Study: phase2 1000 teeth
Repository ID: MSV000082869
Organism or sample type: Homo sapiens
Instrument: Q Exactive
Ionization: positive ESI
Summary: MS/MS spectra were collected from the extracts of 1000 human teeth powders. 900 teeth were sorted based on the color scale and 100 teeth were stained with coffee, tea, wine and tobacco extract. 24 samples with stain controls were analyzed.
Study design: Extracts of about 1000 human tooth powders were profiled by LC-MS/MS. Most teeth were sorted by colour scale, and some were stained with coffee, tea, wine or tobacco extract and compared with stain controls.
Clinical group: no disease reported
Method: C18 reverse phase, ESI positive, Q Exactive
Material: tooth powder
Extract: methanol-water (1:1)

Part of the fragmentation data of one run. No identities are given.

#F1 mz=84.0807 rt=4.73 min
M/Z:
84.0445; 84.0555; 84.0808
Relative intensity:
100; 19; 58

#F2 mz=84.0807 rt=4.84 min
M/Z:
84.0445; 84.0556; 84.0809
Relative intensity:
100; 18; 54

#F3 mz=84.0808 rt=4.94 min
M/Z:
84.0445; 84.0558; 84.0809
Relative intensity:
100; 16; 52

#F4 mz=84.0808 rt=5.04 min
M/Z:
84.0445; 84.0555; 84.0809
Relative intensity:
100; 22; 62

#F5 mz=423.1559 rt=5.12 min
M/Z:
80.9483; 82.9450; 90.9765; 158.9641; 203.1067; 218.9200; 226.9520; 245.1532; 273.1481; 423.1574
Relative intensity:
4; 33; 30; 17; 51; 24; 11; 47; 18; 100

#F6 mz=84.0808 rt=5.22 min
M/Z:
79.9190; 84.0809
Relative intensity:
4; 100

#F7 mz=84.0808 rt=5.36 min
M/Z:
76.8056; 84.0809
Relative intensity:
4; 100

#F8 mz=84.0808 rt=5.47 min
M/Z:
84.0444; 84.0808
Relative intensity:
100; 34

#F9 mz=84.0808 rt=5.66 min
M/Z:
84.0444; 84.0555; 84.0809
Relative intensity:
100; 16; 28

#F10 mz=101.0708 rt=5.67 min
M/Z:
100.8975; 101.0345; 101.0709; 101.0789; 101.1077
Relative intensity:
5; 37; 100; 32; 6

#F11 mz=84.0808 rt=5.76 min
M/Z:
79.6365; 84.0809
Relative intensity:
4; 100

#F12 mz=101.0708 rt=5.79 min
M/Z:
78.9683; 84.9554; 96.1159; 96.9010; 101.0709
Relative intensity:
4; 3; 4; 4; 100
